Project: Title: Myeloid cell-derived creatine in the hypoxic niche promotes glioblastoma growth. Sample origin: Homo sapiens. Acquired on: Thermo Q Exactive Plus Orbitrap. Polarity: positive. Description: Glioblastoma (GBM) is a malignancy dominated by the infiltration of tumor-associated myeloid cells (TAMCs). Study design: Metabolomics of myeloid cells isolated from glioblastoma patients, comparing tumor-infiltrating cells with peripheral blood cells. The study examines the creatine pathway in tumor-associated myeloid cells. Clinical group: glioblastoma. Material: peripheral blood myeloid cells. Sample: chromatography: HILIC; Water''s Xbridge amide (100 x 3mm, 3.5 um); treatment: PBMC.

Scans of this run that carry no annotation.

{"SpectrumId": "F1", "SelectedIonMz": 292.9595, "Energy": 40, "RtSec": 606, "m_z": [128.953], "height": [100]}

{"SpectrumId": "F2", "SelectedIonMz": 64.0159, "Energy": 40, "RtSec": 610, "m_z": [50.728, 53.399, 53.411, 53.839, 54.057, 54.900, 56.307, 56.441, 58.067, 59.421, 59.856, 60.662, 61.422, 62.180, 62.243], "height": [94, 82, 97, 80, 77, 76, 84, 77, 80, 77, 95, 89, 81, 100, 85]}

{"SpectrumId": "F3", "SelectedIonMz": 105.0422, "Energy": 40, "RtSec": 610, "m_z": [64.016, 67.908, 77.173, 80.651], "height": [100, 62, 64, 56]}

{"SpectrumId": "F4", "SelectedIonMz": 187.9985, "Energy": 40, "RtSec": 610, "m_z": [51.458, 58.698, 60.343, 67.101, 76.421, 89.509, 104.069, 104.992, 105.996, 121.497, 130.683, 147.669], "height": [5, 5, 5, 5, 6, 6, 7, 100, 90, 6, 6, 6]}

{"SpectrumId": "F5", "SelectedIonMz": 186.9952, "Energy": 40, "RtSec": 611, "m_z": [52.791, 103.692, 104.992, 107.121, 110.441], "height": [4, 4, 100, 4, 4]}

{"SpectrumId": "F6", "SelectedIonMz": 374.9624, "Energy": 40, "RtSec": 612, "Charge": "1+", "m_z": [128.953], "height": [100]}

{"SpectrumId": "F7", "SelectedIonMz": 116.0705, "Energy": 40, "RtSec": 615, "m_z": [70.065, 116.071], "height": [100, 30]}

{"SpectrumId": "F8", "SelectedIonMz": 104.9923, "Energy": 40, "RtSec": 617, "m_z": [54.924, 64.016, 71.039, 74.875], "height": [84, 100, 70, 76]}

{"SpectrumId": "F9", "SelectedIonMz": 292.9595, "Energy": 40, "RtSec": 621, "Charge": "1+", "m_z": [128.953], "height": [100]}

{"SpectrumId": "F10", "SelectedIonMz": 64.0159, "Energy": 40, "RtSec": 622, "m_z": [54.148], "height": [100]}

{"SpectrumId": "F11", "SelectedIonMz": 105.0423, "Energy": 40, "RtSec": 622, "m_z": [64.016, 70.091, 86.538], "height": [100, 59, 64]}

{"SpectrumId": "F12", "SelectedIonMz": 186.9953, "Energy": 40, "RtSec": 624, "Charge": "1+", "m_z": [51.483, 59.152, 73.442, 104.992, 108.451, 146.863, 172.019], "height": [4, 4, 4, 100, 4, 5, 5]}

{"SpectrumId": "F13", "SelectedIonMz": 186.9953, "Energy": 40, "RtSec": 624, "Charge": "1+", "m_z": [54.868, 60.745, 77.489, 104.992, 105.996], "height": [6, 6, 7, 100, 90]}

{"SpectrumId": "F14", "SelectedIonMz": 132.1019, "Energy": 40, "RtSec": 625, "m_z": [69.070, 86.096], "height": [6, 100]}

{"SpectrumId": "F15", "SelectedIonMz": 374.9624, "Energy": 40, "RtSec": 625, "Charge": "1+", "m_z": [128.953], "height": [100]}

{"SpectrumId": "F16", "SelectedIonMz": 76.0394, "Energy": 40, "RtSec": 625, "m_z": [57.028, 58.065, 66.175, 69.841], "height": [73, 100, 78, 83]}

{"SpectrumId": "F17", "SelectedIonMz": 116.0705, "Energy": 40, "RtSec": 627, "m_z": [70.065, 116.071], "height": [100, 30]}

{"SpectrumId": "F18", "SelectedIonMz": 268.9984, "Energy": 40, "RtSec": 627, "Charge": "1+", "m_z": [104.992], "height": [100]}

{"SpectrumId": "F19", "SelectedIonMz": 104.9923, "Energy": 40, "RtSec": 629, "m_z": [64.016, 72.782, 74.180, 83.045], "height": [100, 44, 45, 37]}

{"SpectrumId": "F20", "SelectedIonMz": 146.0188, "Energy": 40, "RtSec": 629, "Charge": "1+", "m_z": [56.619, 65.960, 67.751, 71.343, 77.679, 91.691, 104.992, 116.578, 118.505, 121.084], "height": [9, 11, 9, 9, 9, 10, 100, 10, 12, 11]}

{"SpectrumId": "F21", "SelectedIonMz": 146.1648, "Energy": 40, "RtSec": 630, "m_z": [52.723, 53.714, 55.433, 57.218, 60.686, 64.924, 72.081, 72.183, 104.992], "height": [6, 7, 7, 6, 6, 7, 7, 8, 100]}

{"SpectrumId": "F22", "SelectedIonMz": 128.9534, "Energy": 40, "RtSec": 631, "m_z": [62.982, 70.183, 70.249, 75.122, 97.885, 108.454, 128.953], "height": [25, 3, 2, 3, 3, 3, 100]}

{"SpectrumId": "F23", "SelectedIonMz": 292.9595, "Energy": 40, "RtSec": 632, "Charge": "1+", "m_z": [128.953], "height": [100]}

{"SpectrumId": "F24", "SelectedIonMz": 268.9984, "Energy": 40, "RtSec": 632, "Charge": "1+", "m_z": [104.992, 105.996], "height": [100, 50]}

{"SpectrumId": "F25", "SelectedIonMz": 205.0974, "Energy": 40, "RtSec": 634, "m_z": [62.982, 80.948, 104.992, 111.150], "height": [23, 11, 100, 4]}

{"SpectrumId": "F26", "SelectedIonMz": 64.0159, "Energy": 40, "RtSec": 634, "m_z": [53.892, 60.114], "height": [89, 100]}

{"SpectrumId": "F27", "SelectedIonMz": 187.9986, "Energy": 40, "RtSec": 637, "m_z": [60.907, 91.871, 104.992, 105.996], "height": [6, 11, 100, 98]}

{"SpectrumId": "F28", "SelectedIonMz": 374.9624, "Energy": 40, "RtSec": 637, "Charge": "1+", "m_z": [128.953], "height": [100]}

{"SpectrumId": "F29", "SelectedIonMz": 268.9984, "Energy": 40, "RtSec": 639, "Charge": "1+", "m_z": [104.992], "height": [100]}

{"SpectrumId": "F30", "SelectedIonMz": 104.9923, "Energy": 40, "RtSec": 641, "m_z": [51.485, 55.859, 56.740, 61.439, 64.016, 68.349, 82.088, 83.749, 101.166], "height": [79, 91, 79, 79, 74, 88, 88, 86, 100]}

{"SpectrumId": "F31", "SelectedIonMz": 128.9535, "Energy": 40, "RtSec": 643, "m_z": [60.443, 62.982, 69.005, 69.454, 70.456, 75.327, 101.669, 128.953], "height": [3, 27, 3, 3, 3, 3, 4, 100]}

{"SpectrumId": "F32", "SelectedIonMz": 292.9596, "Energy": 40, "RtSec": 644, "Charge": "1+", "m_z": [128.953], "height": [100]}

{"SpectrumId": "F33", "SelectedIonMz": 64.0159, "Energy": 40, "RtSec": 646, "m_z": [50.271, 52.310, 53.453, 53.978, 57.063, 60.793], "height": [90, 95, 78, 95, 88, 100]}

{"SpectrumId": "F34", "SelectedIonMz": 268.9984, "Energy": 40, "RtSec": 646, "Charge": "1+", "m_z": [104.992, 105.996], "height": [100, 49]}

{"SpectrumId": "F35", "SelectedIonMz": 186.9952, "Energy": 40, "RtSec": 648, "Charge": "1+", "m_z": [50.728, 52.194, 53.564, 55.930, 82.153, 88.528, 104.992, 108.665, 113.087, 178.364], "height": [4, 4, 4, 4, 4, 5, 100, 5, 4, 6]}

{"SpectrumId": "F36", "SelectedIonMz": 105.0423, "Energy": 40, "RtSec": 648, "m_z": [64.016, 69.250, 76.786, 91.871], "height": [100, 50, 54, 92]}

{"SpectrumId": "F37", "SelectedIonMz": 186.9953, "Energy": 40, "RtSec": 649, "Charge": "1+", "m_z": [55.994, 72.081, 104.992, 105.996], "height": [7, 10, 100, 94]}

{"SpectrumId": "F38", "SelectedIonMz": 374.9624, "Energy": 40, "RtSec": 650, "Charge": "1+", "m_z": [128.953], "height": [100]}

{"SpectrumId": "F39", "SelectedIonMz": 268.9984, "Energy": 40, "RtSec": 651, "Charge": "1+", "m_z": [104.992], "height": [100]}

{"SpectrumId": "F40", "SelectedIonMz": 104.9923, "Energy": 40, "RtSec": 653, "m_z": [58.145, 63.332, 64.016, 103.233], "height": [50, 55, 100, 60]}
